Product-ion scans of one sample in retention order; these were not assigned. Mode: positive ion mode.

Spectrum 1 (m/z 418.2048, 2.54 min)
86.097 : 4 | 123.044 : 41 | 137.059 : 5 | 162.055 : 3 | 165.055 : 20 | 191.119 : 4 | 211.051 : 3 | 229.164 : 3 | 235.144 : 10 | 236.128 : 100 | 237.133 : 28 | 247.089 : 4 | 253.154 : 77 | 254.162 : 15 | 331.189 : 4 | 418.205 : 40

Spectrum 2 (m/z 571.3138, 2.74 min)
107.085 : 6 | 173.125 : 7 | 190.084 : 6 | 203.121 : 7 | 206.118 : 44 | 207.121 : 7 | 220.132 : 7 | 236.127 : 9 | 256.069 : 8 | 277.191 : 10 | 294.219 : 8 | 350.111 : 7 | 366.092 : 6 | 390.235 : 7 | 405.250 : 12 | 423.663 : 7 | 428.314 : 7 | 442.281 : 9 | 443.273 : 13 | 464.101 : 9 | 484.545 : 8 | 517.197 : 7 | 518.196 : 9 | 553.313 : 9 | 557.899 : 7 | 569.269 : 7 | 569.320 : 53 | 571.315 : 100

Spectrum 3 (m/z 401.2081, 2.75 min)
86.094 : 5 | 91.061 : 6 | 107.049 : 14 | 123.042 : 16 | 165.109 : 6 | 177.008 : 5 | 183.999 : 4 | 187.859 : 4 | 200.101 : 4 | 213.124 : 6 | 220.134 : 31 | 229.159 : 6 | 231.173 : 4 | 236.128 : 32 | 237.130 : 10 | 237.162 : 38 | 246.005 : 4 | 250.112 : 4 | 253.118 : 4 | 253.157 : 29 | 254.131 : 6 | 273.054 : 4 | 289.068 : 4 | 297.991 : 4 | 358.444 : 4 | 379.288 : 4 | 399.239 : 5 | 401.210 : 100

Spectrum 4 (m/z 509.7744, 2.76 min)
84.043 : 11 | 147.073 : 9 | 148.052 : 11 | 166.083 : 10 | 170.075 : 9 | 175.085 : 14 | 185.091 : 16 | 187.107 : 100 | 187.145 : 12 | 197.126 : 12 | 203.080 : 9 | 209.129 : 8 | 229.158 : 13 | 254.113 : 14 | 284.168 : 12 | 300.187 : 10 | 332.058 : 11 | 343.978 : 11 | 350.117 : 11 | 361.206 : 12 | 363.113 : 13 | 367.887 : 9 | 368.180 : 10 | 465.254 : 14 | 490.209 : 9 | 502.269 : 11 | 502.672 : 10 | 507.240 : 11

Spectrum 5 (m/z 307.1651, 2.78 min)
111.054 : 8 | 121.959 : 11 | 124.070 : 7 | 136.075 : 36 | 138.089 : 20 | 164.069 : 100 | 165.074 : 7 | 168.071 : 9 | 177.001 : 7 | 182.082 : 57 | 190.059 : 9 | 190.087 : 7 | 195.106 : 10 | 197.001 : 6 | 201.047 : 9 | 208.095 : 10 | 215.059 : 7 | 219.026 : 8 | 237.963 : 7 | 241.055 : 7 | 246.150 : 9 | 274.193 : 10 | 280.082 : 7 | 289.122 : 10 | 289.158 : 10 | 290.164 : 15 | 305.098 : 7 | 307.161 : 65

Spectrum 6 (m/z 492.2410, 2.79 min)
86.096 : 18 | 87.055 : 9 | 130.067 : 17 | 146.171 : 10 | 166.085 : 11 | 169.061 : 12 | 173.129 : 23 | 179.007 : 9 | 201.121 : 14 | 209.076 : 9 | 221.053 : 9 | 277.123 : 13 | 337.180 : 9 | 341.173 : 11 | 349.309 : 9 | 351.708 : 18 | 379.157 : 30 | 380.157 : 11 | 409.106 : 9 | 440.784 : 9 | 455.044 : 9 | 458.266 : 10 | 473.136 : 9 | 477.099 : 9 | 483.281 : 11 | 485.786 : 12 | 490.218 : 18 | 492.243 : 100

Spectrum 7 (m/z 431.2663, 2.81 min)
84.080 : 6 | 86.096 : 8 | 110.067 : 9 | 132.101 : 7 | 178.084 : 8 | 181.105 : 8 | 193.098 : 7 | 195.109 : 9 | 207.111 : 11 | 247.146 : 6 | 286.034 : 9 | 292.106 : 9 | 305.116 : 6 | 307.188 : 20 | 310.176 : 6 | 317.156 : 6 | 331.092 : 6 | 336.080 : 7 | 349.056 : 6 | 365.741 : 7 | 385.101 : 7 | 387.053 : 7 | 389.016 : 7 | 407.071 : 6 | 424.710 : 7 | 426.940 : 7 | 429.196 : 23 | 431.266 : 100

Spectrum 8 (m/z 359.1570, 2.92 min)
84.047 : 12 | 96.042 : 8 | 100.112 : 10 | 102.052 : 12 | 106.010 : 10 | 119.072 : 10 | 120.915 : 9 | 141.001 : 8 | 166.003 : 9 | 196.095 : 12 | 201.123 : 9 | 203.080 : 9 | 204.062 : 13 | 205.070 : 8 | 213.147 : 9 | 215.117 : 9 | 227.176 : 30 | 264.978 : 11 | 283.142 : 10 | 289.217 : 8 | 302.190 : 11 | 338.897 : 9 | 339.184 : 11 | 351.172 : 9 | 353.207 : 9 | 354.105 : 12 | 357.117 : 8 | 359.159 : 100

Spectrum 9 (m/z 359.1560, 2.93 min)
84.078 : 9 | 86.095 : 7 | 87.098 : 7 | 133.106 : 10 | 140.071 : 8 | 163.082 : 8 | 165.060 : 7 | 179.036 : 6 | 195.108 : 8 | 199.036 : 7 | 199.181 : 21 | 204.058 : 11 | 207.124 : 8 | 215.121 : 6 | 227.176 : 27 | 228.166 : 7 | 244.141 : 9 | 277.118 : 7 | 292.138 : 7 | 293.871 : 9 | 321.058 : 9 | 326.134 : 7 | 328.865 : 8 | 336.929 : 9 | 337.196 : 12 | 349.139 : 7 | 354.994 : 7 | 359.156 : 100

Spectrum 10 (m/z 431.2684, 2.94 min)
112.991 : 10 | 170.060 : 10 | 177.139 : 17 | 177.956 : 10 | 180.101 : 22 | 185.093 : 12 | 186.130 : 19 | 187.106 : 11 | 195.114 : 11 | 213.009 : 10 | 228.121 : 10 | 244.087 : 11 | 244.168 : 13 | 250.153 : 10 | 253.153 : 19 | 272.073 : 12 | 307.188 : 47 | 340.930 : 11 | 350.175 : 11 | 357.245 : 11 | 380.902 : 10 | 398.201 : 11 | 409.091 : 11 | 412.748 : 11 | 421.174 : 11 | 423.687 : 11 | 429.225 : 19 | 431.267 : 100

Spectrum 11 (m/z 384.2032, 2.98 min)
86.095 : 14 | 120.068 : 10 | 124.079 : 11 | 132.076 : 10 | 133.081 : 11 | 164.066 : 12 | 169.109 : 11 | 172.912 : 13 | 177.148 : 11 | 187.101 : 15 | 200.139 : 12 | 201.115 : 19 | 220.135 : 37 | 224.175 : 10 | 237.163 : 51 | 247.061 : 10 | 260.125 : 100 | 261.132 : 17 | 304.147 : 12 | 313.052 : 10 | 317.090 : 16 | 320.255 : 12 | 326.072 : 10 | 331.016 : 10 | 337.145 : 10 | 351.013 : 10 | 359.075 : 11 | 384.202 : 67

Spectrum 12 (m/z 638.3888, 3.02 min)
141.103 : 15 | 173.128 : 12 | 181.060 : 9 | 183.149 : 13 | 186.125 : 32 | 187.129 : 9 | 211.142 : 21 | 214.120 : 29 | 215.139 : 100 | 251.740 : 9 | 305.981 : 14 | 311.081 : 10 | 311.170 : 21 | 312.171 : 12 | 314.169 : 10 | 396.274 : 12 | 413.410 : 12 | 424.207 : 9 | 424.246 : 18 | 425.273 : 33 | 445.204 : 10 | 479.557 : 11 | 496.440 : 9 | 519.725 : 9 | 520.002 : 9 | 538.115 : 15 | 573.114 : 9 | 638.392 : 70

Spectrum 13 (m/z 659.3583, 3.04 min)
147.079 : 10 | 148.080 : 10 | 157.062 : 22 | 171.114 : 7 | 203.107 : 8 | 226.152 : 29 | 228.096 : 29 | 229.155 : 51 | 230.165 : 11 | 246.116 : 13 | 313.183 : 13 | 325.215 : 10 | 341.073 : 9 | 400.196 : 8 | 411.227 : 9 | 451.081 : 12 | 472.288 : 10 | 493.417 : 10 | 549.958 : 9 | 554.146 : 7 | 573.600 : 10 | 582.363 : 7 | 585.312 : 9 | 593.818 : 8 | 618.266 : 12 | 651.343 : 7 | 657.323 : 13 | 659.356 : 100

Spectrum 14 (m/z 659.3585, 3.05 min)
120.080 : 24 | 126.057 : 9 | 157.065 : 12 | 159.082 : 11 | 167.086 : 7 | 175.066 : 7 | 185.091 : 8 | 217.128 : 7 | 225.963 : 7 | 226.159 : 21 | 228.101 : 19 | 229.158 : 54 | 246.108 : 16 | 268.135 : 7 | 286.157 : 7 | 333.141 : 21 | 334.086 : 7 | 372.919 : 7 | 376.223 : 17 | 402.853 : 11 | 426.196 : 7 | 463.404 : 8 | 473.307 : 7 | 493.782 : 16 | 513.308 : 10 | 610.342 : 10 | 641.281 : 7 | 659.363 : 100

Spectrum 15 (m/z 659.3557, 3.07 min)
129.102 : 9 | 147.079 : 20 | 157.063 : 23 | 159.079 : 9 | 175.062 : 7 | 185.055 : 6 | 199.108 : 7 | 226.155 : 13 | 228.099 : 11 | 229.153 : 37 | 230.158 : 22 | 246.113 : 14 | 268.124 : 8 | 295.186 : 6 | 315.128 : 13 | 333.142 : 18 | 376.234 : 11 | 412.254 : 7 | 438.664 : 7 | 444.286 : 7 | 462.125 : 7 | 472.292 : 7 | 496.310 : 6 | 504.302 : 7 | 536.818 : 10 | 594.312 : 7 | 610.338 : 8 | 659.357 : 100

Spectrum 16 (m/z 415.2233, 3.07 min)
86.095 : 7 | 129.103 : 7 | 137.060 : 51 | 173.127 : 13 | 180.099 : 7 | 186.097 : 8 | 191.083 : 8 | 220.135 : 68 | 237.136 : 7 | 237.161 : 38 | 246.997 : 7 | 247.098 : 7 | 250.145 : 31 | 251.149 : 8 | 262.110 : 8 | 267.166 : 36 | 268.176 : 10 | 294.941 : 7 | 325.154 : 7 | 344.096 : 8 | 350.706 : 8 | 359.662 : 12 | 400.221 : 8 | 404.863 : 7 | 412.031 : 8 | 413.216 : 15 | 413.690 : 7 | 415.225 : 100

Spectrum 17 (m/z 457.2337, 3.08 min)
126.072 : 9 | 126.089 : 13 | 140.077 : 10 | 169.025 : 12 | 179.117 : 12 | 202.014 : 10 | 206.119 : 55 | 213.094 : 13 | 213.892 : 10 | 229.154 : 15 | 231.179 : 10 | 258.182 : 11 | 291.163 : 11 | 309.179 : 34 | 359.044 : 12 | 359.235 : 10 | 380.220 : 10 | 393.066 : 10 | 395.763 : 14 | 413.003 : 10 | 419.178 : 11 | 423.150 : 10 | 423.343 : 17 | 425.349 : 12 | 438.139 : 10 | 439.206 : 11 | 455.730 : 10 | 457.233 : 100

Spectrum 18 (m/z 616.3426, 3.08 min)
131.079 : 37 | 159.075 : 39 | 171.114 : 22 | 204.971 : 20 | 212.915 : 25 | 226.157 : 34 | 229.156 : 100 | 230.158 : 25 | 243.943 : 22 | 244.927 : 23 | 245.938 : 41 | 246.922 : 44 | 269.936 : 25 | 287.954 : 45 | 289.964 : 23 | 291.938 : 19 | 329.954 : 21 | 333.952 : 20 | 351.961 : 27 | 376.938 : 23 | 403.232 : 24 | 465.185 : 20 | 475.985 : 20 | 493.290 : 21 | 536.821 : 28 | 540.005 : 46 | 558.026 : 30 | 606.837 : 33

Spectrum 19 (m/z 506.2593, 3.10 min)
87.053 : 8 | 118.066 : 7 | 143.033 : 9 | 185.092 : 11 | 187.131 : 8 | 221.065 : 7 | 223.047 : 8 | 229.155 : 10 | 231.049 : 8 | 259.115 : 10 | 261.022 : 7 | 263.138 : 7 | 264.065 : 7 | 273.167 : 7 | 279.156 : 7 | 303.032 : 7 | 304.172 : 9 | 331.211 : 7 | 338.677 : 7 | 352.123 : 8 | 355.132 : 7 | 356.129 : 7 | 414.028 : 9 | 444.723 : 7 | 461.986 : 7 | 484.274 : 8 | 504.325 : 11 | 506.260 : 100

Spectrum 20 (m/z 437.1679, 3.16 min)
147.062 : 10 | 156.105 : 7 | 160.082 : 6 | 190.917 : 5 | 192.059 : 5 | 198.093 : 8 | 198.124 : 6 | 221.124 : 5 | 264.972 : 7 | 289.128 : 6 | 303.179 : 5 | 306.056 : 7 | 308.135 : 9 | 321.073 : 7 | 329.121 : 5 | 336.065 : 5 | 349.063 : 7 | 350.079 : 5 | 350.104 : 5 | 364.654 : 7 | 371.133 : 8 | 378.093 : 34 | 379.103 : 7 | 384.932 : 5 | 388.115 : 5 | 420.148 : 24 | 421.145 : 11 | 437.169 : 100

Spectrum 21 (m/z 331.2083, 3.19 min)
129.130 : 7 | 133.104 : 6 | 137.061 : 7 | 148.073 : 7 | 149.058 : 14 | 154.910 : 4 | 161.050 : 6 | 163.153 : 10 | 165.074 : 6 | 166.086 : 5 | 171.144 : 6 | 174.073 : 5 | 182.941 : 9 | 209.073 : 5 | 212.026 : 4 | 216.085 : 8 | 220.902 : 5 | 221.085 : 5 | 230.048 : 5 | 243.046 : 7 | 243.150 : 6 | 268.871 : 6 | 269.893 : 4 | 274.979 : 5 | 285.123 : 6 | 313.173 : 4 | 329.198 : 4 | 331.211 : 100

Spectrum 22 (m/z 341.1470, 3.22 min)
108.052 : 9 | 132.101 : 8 | 147.073 : 9 | 149.060 : 7 | 159.021 : 8 | 163.055 : 10 | 185.076 : 12 | 202.089 : 10 | 212.090 : 9 | 217.073 : 25 | 219.017 : 10 | 219.138 : 8 | 223.056 : 8 | 232.955 : 9 | 254.841 : 9 | 259.897 : 7 | 263.751 : 10 | 277.091 : 8 | 280.855 : 8 | 287.098 : 7 | 294.960 : 8 | 305.181 : 8 | 322.114 : 8 | 323.081 : 12 | 326.083 : 14 | 332.130 : 8 | 339.093 : 13 | 341.144 : 100

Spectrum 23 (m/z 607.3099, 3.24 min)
143.119 : 8 | 159.091 : 16 | 163.050 : 10 | 164.073 : 18 | 191.028 : 11 | 284.145 : 11 | 296.152 : 10 | 332.152 : 9 | 343.168 : 100 | 344.171 : 36 | 346.138 : 15 | 349.169 : 10 | 433.070 : 10 | 438.200 : 8 | 465.225 : 12 | 466.231 : 11 | 468.230 : 19 | 471.232 : 9 | 472.009 : 9 | 482.235 : 8 | 515.458 : 12 | 525.697 : 9 | 529.023 : 10 | 574.250 : 10 | 589.295 : 13 | 604.337 : 11 | 605.397 : 10 | 607.310 : 90

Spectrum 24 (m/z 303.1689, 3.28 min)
120.085 : 6 | 121.094 : 3 | 124.075 : 14 | 125.077 : 3 | 134.096 : 5 | 138.089 : 3 | 177.008 : 3 | 180.101 : 100 | 181.111 : 10 | 257.132 : 4 | 258.104 : 3 | 275.927 : 3 | 303.171 : 19

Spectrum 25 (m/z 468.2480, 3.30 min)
86.092 : 5 | 109.096 : 5 | 124.074 : 8 | 157.021 : 5 | 166.086 : 8 | 177.117 : 8 | 198.112 : 6 | 211.124 : 10 | 212.126 : 12 | 225.137 : 17 | 231.011 : 5 | 246.081 : 6 | 250.078 : 6 | 269.153 : 5 | 271.147 : 6 | 279.030 : 5 | 283.139 : 7 | 285.157 : 52 | 286.153 : 5 | 343.174 : 18 | 344.174 : 100 | 345.177 : 31 | 415.668 : 5 | 444.879 : 5 | 447.099 : 6 | 451.703 : 5 | 466.237 : 8 | 468.249 : 97

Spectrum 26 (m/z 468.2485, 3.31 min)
110.072 : 5 | 129.110 : 4 | 129.975 : 4 | 149.064 : 4 | 150.053 : 4 | 157.082 : 6 | 180.104 : 5 | 185.087 : 6 | 211.120 : 15 | 212.131 : 5 | 226.142 : 5 | 250.009 : 5 | 269.128 : 11 | 270.114 : 6 | 270.148 : 9 | 271.148 : 10 | 285.156 : 36 | 342.140 : 5 | 343.168 : 11 | 344.172 : 100 | 345.177 : 21 | 365.976 : 5 | 402.652 : 7 | 438.438 : 4 | 465.212 : 5 | 465.301 : 5 | 466.188 : 6 | 468.249 : 88

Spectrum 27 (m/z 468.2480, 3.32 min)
124.076 : 4 | 156.080 : 7 | 164.065 : 4 | 179.084 : 3 | 197.107 : 13 | 211.125 : 10 | 225.135 : 8 | 226.147 : 12 | 235.067 : 3 | 269.127 : 5 | 270.136 : 5 | 271.145 : 5 | 272.142 : 4 | 285.159 : 17 | 286.164 : 14 | 287.166 : 3 | 296.689 : 3 | 299.157 : 4 | 329.151 : 6 | 343.164 : 17 | 344.174 : 73 | 345.183 : 15 | 346.171 : 6 | 399.072 : 3 | 447.153 : 3 | 466.215 : 3 | 466.284 : 5 | 468.249 : 100

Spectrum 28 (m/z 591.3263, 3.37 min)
120.083 : 8 | 129.105 : 9 | 164.075 : 11 | 165.075 : 13 | 211.123 : 13 | 240.132 : 11 | 264.835 : 9 | 291.061 : 10 | 306.879 : 8 | 343.166 : 100 | 344.101 : 11 | 344.170 : 25 | 345.169 : 19 | 346.136 : 8 | 364.178 : 9 | 411.651 : 8 | 440.673 : 12 | 445.390 : 9 | 466.234 : 19 | 469.534 : 10 | 480.133 : 14 | 492.539 : 8 | 505.176 : 18 | 563.751 : 9 | 578.627 : 12 | 589.245 : 8 | 589.296 : 19 | 589.344 : 20

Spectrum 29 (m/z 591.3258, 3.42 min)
120.081 : 6 | 180.100 : 9 | 195.122 : 6 | 196.098 : 6 | 214.092 : 6 | 229.157 : 6 | 235.936 : 8 | 268.082 : 6 | 294.186 : 8 | 301.156 : 6 | 301.806 : 6 | 313.247 : 6 | 343.120 : 12 | 343.165 : 100 | 344.169 : 34 | 373.089 : 6 | 387.098 : 6 | 443.056 : 7 | 447.211 : 6 | 466.043 : 6 | 466.230 : 18 | 467.255 : 12 | 471.257 : 9 | 507.237 : 7 | 554.452 : 6 | 555.276 : 6 | 589.292 : 11 | 591.323 : 61

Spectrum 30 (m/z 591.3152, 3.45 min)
105.066 : 6 | 116.071 : 9 | 145.099 : 5 | 164.064 : 6 | 224.130 : 5 | 225.143 : 5 | 287.099 : 5 | 302.150 : 6 | 308.138 : 4 | 343.099 : 5 | 343.164 : 100 | 343.217 : 4 | 343.398 : 5 | 344.169 : 32 | 345.170 : 9 | 382.896 : 5 | 418.239 : 5 | 460.940 : 8 | 466.226 : 10 | 467.234 : 7 | 516.597 : 5 | 559.672 : 5 | 571.286 : 7 | 572.199 : 5 | 588.271 : 5 | 589.303 : 10 | 589.377 : 5 | 591.315 : 48

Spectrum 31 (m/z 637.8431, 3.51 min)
101.071 : 10 | 120.079 : 11 | 185.162 : 11 | 203.126 : 10 | 226.121 : 11 | 229.157 : 100 | 230.165 : 14 | 271.176 : 10 | 303.178 : 15 | 305.172 : 12 | 333.139 : 10 | 343.163 : 9 | 345.149 : 22 | 355.171 : 16 | 368.190 : 10 | 443.876 : 11 | 465.221 : 13 | 475.417 : 9 | 508.152 : 10 | 515.220 : 10 | 545.303 : 13 | 545.335 : 10 | 546.319 : 12 | 575.690 : 11 | 581.322 : 10 | 583.299 : 39 | 621.290 : 11 | 637.839 : 20

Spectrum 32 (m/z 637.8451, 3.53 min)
86.095 : 5 | 185.164 : 6 | 226.115 : 15 | 227.118 : 6 | 229.116 : 7 | 229.155 : 100 | 286.098 : 6 | 316.145 : 6 | 333.156 : 6 | 345.140 : 6 | 355.162 : 11 | 358.198 : 5 | 372.188 : 7 | 398.238 : 6 | 404.235 : 6 | 421.661 : 5 | 450.254 : 5 | 483.181 : 6 | 492.748 : 6 | 515.231 : 6 | 517.319 : 8 | 539.923 : 6 | 545.305 : 12 | 546.317 : 13 | 566.283 : 10 | 578.254 : 7 | 583.313 : 15 | 634.289 : 9

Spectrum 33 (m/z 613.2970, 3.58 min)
261.960 : 10 | 298.219 : 12 | 301.115 : 10 | 302.153 : 17 | 303.167 : 10 | 308.074 : 11 | 322.175 : 12 | 325.154 : 14 | 327.035 : 9 | 340.012 : 12 | 343.167 : 13 | 347.162 : 10 | 365.140 : 42 | 366.157 : 31 | 381.115 : 10 | 383.210 : 10 | 394.052 : 9 | 399.133 : 10 | 403.910 : 13 | 442.446 : 10 | 449.150 : 11 | 495.285 : 10 | 506.194 : 13 | 531.541 : 13 | 533.079 : 9 | 536.823 : 11 | 580.074 : 12 | 613.300 : 100

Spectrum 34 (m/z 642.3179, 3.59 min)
193.106 : 8 | 213.157 : 9 | 218.096 : 8 | 221.036 : 10 | 234.129 : 11 | 244.732 : 9 | 299.083 : 8 | 315.177 : 12 | 316.105 : 8 | 338.118 : 7 | 343.168 : 15 | 345.142 : 11 | 360.183 : 8 | 413.167 : 8 | 423.251 : 10 | 494.113 : 12 | 495.259 : 17 | 506.200 : 10 | 511.475 : 7 | 523.690 : 9 | 592.316 : 9 | 597.849 : 7 | 621.307 : 8 | 624.316 : 8 | 629.269 : 10 | 639.300 : 25 | 640.306 : 17 | 642.311 : 100

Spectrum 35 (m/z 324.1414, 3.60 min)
99.989 : 10 | 106.064 : 9 | 120.081 : 10 | 124.075 : 7 | 125.049 : 7 | 125.081 : 7 | 126.089 : 16 | 167.004 : 7 | 183.089 : 7 | 205.016 : 8 | 218.079 : 14 | 219.999 : 7 | 221.931 : 7 | 239.103 : 11 | 254.095 : 10 | 262.098 : 7 | 263.194 : 7 | 282.018 : 7 | 284.159 : 7 | 286.046 : 7 | 292.075 : 15 | 300.182 : 8 | 311.125 : 10 | 311.994 : 9 | 315.137 : 13 | 315.279 : 9 | 320.037 : 11 | 324.143 : 100

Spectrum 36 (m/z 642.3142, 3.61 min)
147.070 : 8 | 283.116 : 9 | 289.158 : 10 | 301.179 : 8 | 306.161 : 9 | 324.808 : 8 | 343.119 : 8 | 343.164 : 10 | 344.176 : 9 | 357.212 : 9 | 399.123 : 11 | 411.765 : 8 | 433.187 : 10 | 445.222 : 8 | 456.793 : 10 | 504.833 : 8 | 515.226 : 13 | 516.224 : 12 | 526.772 : 12 | 527.279 : 9 | 542.931 : 8 | 560.026 : 8 | 591.307 : 20 | 591.702 : 9 | 639.318 : 14 | 640.250 : 9 | 640.320 : 10 | 642.316 : 100

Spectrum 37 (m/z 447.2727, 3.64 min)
137.059 : 20 | 144.101 : 11 | 177.052 : 9 | 212.096 : 11 | 221.154 : 10 | 244.098 : 12 | 259.114 : 11 | 260.099 : 9 | 277.214 : 13 | 283.066 : 15 | 300.089 : 24 | 301.033 : 11 | 311.167 : 9 | 322.167 : 9 | 324.146 : 9 | 337.092 : 10 | 338.007 : 10 | 361.104 : 11 | 374.816 : 12 | 393.083 : 9 | 394.129 : 9 | 399.930 : 11 | 400.120 : 9 | 407.075 : 10 | 420.773 : 12 | 422.165 : 12 | 445.235 : 11 | 447.268 : 100

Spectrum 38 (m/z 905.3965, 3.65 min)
113.103 : 2 | 149.065 : 2 | 203.100 : 3 | 325.109 : 2 | 343.164 : 3 | 404.143 : 2 | 407.180 : 2 | 462.877 : 2 | 498.141 : 2 | 514.255 : 2 | 515.419 : 2 | 579.222 : 4 | 594.681 : 2 | 597.213 : 6 | 597.260 : 2 | 598.229 : 2 | 611.115 : 2 | 611.232 : 3 | 641.175 : 2 | 741.890 : 2 | 794.134 : 2 | 845.581 : 2 | 862.377 : 2 | 893.895 : 2 | 901.431 : 2 | 902.405 : 2 | 903.431 : 2 | 905.393 : 100

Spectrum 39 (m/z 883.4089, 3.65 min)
137.062 : 8 | 148.019 : 7 | 181.063 : 7 | 201.053 : 14 | 202.055 : 8 | 213.091 : 6 | 235.073 : 9 | 250.127 : 8 | 280.078 : 7 | 315.141 : 14 | 323.091 : 100 | 324.094 : 19 | 347.181 : 6 | 422.158 : 7 | 439.187 : 22 | 440.140 : 6 | 441.190 : 8 | 493.193 : 8 | 589.264 : 6 | 601.245 : 8 | 617.252 : 31 | 618.250 : 8 | 625.168 : 6 | 637.428 : 8 | 733.358 : 7 | 771.097 : 6 | 771.813 : 8 | 883.419 : 36

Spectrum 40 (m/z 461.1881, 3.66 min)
99.986 : 20 | 125.097 : 23 | 204.011 : 18 | 211.079 : 17 | 217.085 : 19 | 240.040 : 21 | 264.112 : 17 | 271.111 : 19 | 273.093 : 23 | 275.160 : 21 | 283.103 : 17 | 292.113 : 23 | 303.168 : 17 | 308.079 : 20 | 326.098 : 17 | 338.121 : 46 | 343.169 : 18 | 362.094 : 36 | 367.124 : 18 | 372.650 : 40 | 384.146 : 21 | 390.652 : 23 | 399.151 : 26 | 404.922 : 18 | 428.114 : 19 | 438.671 : 25 | 448.283 : 18 | 461.183 : 100

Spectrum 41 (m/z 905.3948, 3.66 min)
273.140 : 1 | 343.167 : 1 | 345.075 : 2 | 350.054 : 1 | 372.940 : 2 | 392.014 : 1 | 461.168 : 1 | 489.191 : 2 | 579.217 : 1 | 597.218 : 5 | 598.224 : 3 | 598.249 : 3 | 599.229 : 2 | 611.232 : 4 | 612.242 : 4 | 645.288 : 1 | 660.634 : 1 | 682.271 : 2 | 690.225 : 1 | 690.700 : 1 | 727.660 : 1 | 860.061 : 1 | 887.389 : 1 | 891.328 : 2 | 902.476 : 1 | 903.331 : 1 | 903.409 : 2 | 905.396 : 100

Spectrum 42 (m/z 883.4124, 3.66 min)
137.059 : 21 | 140.067 : 10 | 201.056 : 22 | 235.079 : 14 | 250.144 : 20 | 256.057 : 14 | 263.069 : 12 | 297.118 : 9 | 298.101 : 12 | 308.065 : 17 | 315.140 : 30 | 323.090 : 100 | 324.095 : 49 | 341.105 : 11 | 402.230 : 12 | 422.162 : 22 | 439.185 : 75 | 440.196 : 19 | 493.190 : 11 | 507.160 : 12 | 589.248 : 17 | 592.266 : 15 | 617.243 : 94 | 618.251 : 34 | 737.236 : 10 | 788.475 : 12 | 826.973 : 11 | 883.415 : 71

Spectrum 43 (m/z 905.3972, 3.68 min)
191.073 : 3 | 244.095 : 3 | 399.134 : 3 | 401.204 : 3 | 527.196 : 3 | 554.991 : 3 | 591.321 : 6 | 597.221 : 5 | 598.234 : 3 | 607.685 : 3 | 609.692 : 3 | 612.239 : 4 | 638.275 : 3 | 660.981 : 4 | 682.272 : 3 | 682.816 : 3 | 701.515 : 3 | 703.244 : 3 | 707.815 : 3 | 740.243 : 3 | 757.052 : 3 | 774.838 : 3 | 777.312 : 3 | 806.480 : 4 | 814.242 : 4 | 902.362 : 3 | 903.382 : 16 | 905.395 : 100

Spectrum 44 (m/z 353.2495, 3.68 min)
95.091 : 8 | 120.081 : 11 | 124.079 : 11 | 125.089 : 9 | 141.069 : 9 | 159.116 : 12 | 165.920 : 13 | 181.108 : 9 | 210.159 : 8 | 223.936 : 11 | 225.173 : 10 | 234.955 : 11 | 237.162 : 15 | 240.053 : 9 | 242.070 : 8 | 252.181 : 10 | 269.075 : 10 | 269.190 : 9 | 270.113 : 9 | 279.178 : 8 | 284.999 : 8 | 287.209 : 9 | 315.144 : 11 | 324.111 : 11 | 324.143 : 11 | 325.732 : 11 | 339.946 : 12 | 353.253 : 100

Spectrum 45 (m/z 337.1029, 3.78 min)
76.966 : 5 | 96.079 : 5 | 125.084 : 5 | 126.093 : 9 | 135.118 : 4 | 148.899 : 6 | 151.039 : 3 | 180.100 : 3 | 195.055 : 3 | 199.060 : 4 | 205.002 : 3 | 237.990 : 4 | 238.143 : 3 | 244.102 : 4 | 247.135 : 3 | 251.026 : 5 | 261.106 : 4 | 262.107 : 4 | 285.095 : 3 | 293.124 : 4 | 319.107 : 4 | 324.134 : 18 | 325.150 : 4 | 326.126 : 4 | 327.125 : 3 | 329.688 : 3 | 331.113 : 4 | 337.104 : 100

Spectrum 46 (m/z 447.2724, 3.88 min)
109.105 : 5 | 135.997 : 4 | 137.045 : 5 | 147.116 : 4 | 179.140 : 6 | 183.111 : 4 | 195.109 : 4 | 207.076 : 4 | 226.002 : 5 | 227.152 : 8 | 269.036 : 4 | 275.137 : 4 | 300.102 : 5 | 310.087 : 6 | 318.807 : 7 | 321.888 : 5 | 359.070 : 5 | 387.153 : 5 | 401.108 : 5 | 409.463 : 5 | 412.139 : 4 | 425.154 : 5 | 425.187 : 5 | 426.263 : 5 | 442.125 : 4 | 444.266 : 5 | 445.225 : 6 | 447.271 : 100

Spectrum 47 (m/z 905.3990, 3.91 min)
120.076 : 11 | 141.086 : 11 | 180.104 : 12 | 237.740 : 12 | 323.242 : 9 | 344.866 : 11 | 355.137 : 14 | 362.018 : 13 | 365.019 : 12 | 376.117 : 19 | 378.319 : 12 | 416.939 : 10 | 429.219 : 11 | 507.025 : 10 | 568.400 : 11 | 598.216 : 15 | 613.257 : 16 | 633.987 : 11 | 641.241 : 10 | 698.159 : 12 | 709.428 : 12 | 719.306 : 12 | 722.088 : 10 | 761.613 : 10 | 781.395 : 10 | 790.567 : 12 | 847.338 : 15 | 905.397 : 100

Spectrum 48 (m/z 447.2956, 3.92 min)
106.059 : 4 | 125.007 : 5 | 126.090 : 4 | 129.104 : 7 | 154.021 : 6 | 155.091 : 6 | 165.022 : 5 | 166.080 : 6 | 177.058 : 6 | 197.126 : 6 | 237.135 : 5 | 255.149 : 4 | 275.289 : 4 | 288.867 : 4 | 300.939 : 5 | 305.162 : 4 | 318.175 : 5 | 318.922 : 6 | 325.049 : 4 | 326.133 : 4 | 346.940 : 4 | 375.170 : 6 | 379.147 : 4 | 390.078 : 4 | 429.168 : 4 | 432.358 : 5 | 438.711 : 7 | 447.290 : 100

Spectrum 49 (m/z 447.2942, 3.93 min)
119.016 : 7 | 149.020 : 4 | 173.115 : 4 | 189.021 : 5 | 203.180 : 5 | 213.140 : 5 | 215.028 : 7 | 232.134 : 7 | 240.112 : 4 | 253.112 : 5 | 259.202 : 4 | 290.096 : 4 | 293.222 : 8 | 296.967 : 5 | 299.132 : 4 | 324.839 : 4 | 345.117 : 5 | 374.199 : 4 | 387.112 : 9 | 387.190 : 6 | 395.003 : 4 | 400.090 : 4 | 409.855 : 4 | 422.989 : 4 | 427.958 : 4 | 445.165 : 5 | 445.243 : 9 | 447.297 : 100

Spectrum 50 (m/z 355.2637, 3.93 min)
115.057 : 7 | 119.086 : 8 | 133.100 : 12 | 134.104 : 9 | 141.068 : 6 | 146.061 : 6 | 147.120 : 9 | 157.099 : 7 | 162.114 : 7 | 163.147 : 7 | 164.153 : 7 | 169.105 : 7 | 175.147 : 7 | 201.135 : 7 | 213.150 : 8 | 227.174 : 7 | 235.036 : 10 | 239.182 : 14 | 254.217 : 12 | 259.112 : 9 | 259.168 : 8 | 273.178 : 6 | 274.122 : 7 | 279.146 : 9 | 279.194 : 6 | 291.089 : 9 | 330.104 : 8 | 355.265 : 100

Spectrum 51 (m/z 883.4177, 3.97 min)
137.058 : 28 | 191.083 : 10 | 199.151 : 11 | 250.141 : 23 | 267.174 : 75 | 293.150 : 71 | 294.153 : 11 | 307.101 : 12 | 322.114 : 10 | 325.108 : 38 | 326.110 : 18 | 331.194 : 9 | 351.079 : 21 | 364.147 : 9 | 379.027 : 10 | 416.006 : 9 | 439.194 : 11 | 540.987 : 9 | 554.492 : 10 | 591.318 : 10 | 599.230 : 9 | 610.170 : 12 | 617.249 : 10 | 671.655 : 11 | 699.085 : 11 | 802.110 : 10 | 849.762 : 10 | 883.411 : 100

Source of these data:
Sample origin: Homo sapiens
Instrument: impact
Sample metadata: clinical group: healthy; extract: ethanol-water (9:1); time: day 2; method: C18 reverse phase, ESI positive, Maxis Impact HD; material: feces
Project: Malawi Legume Study
Repository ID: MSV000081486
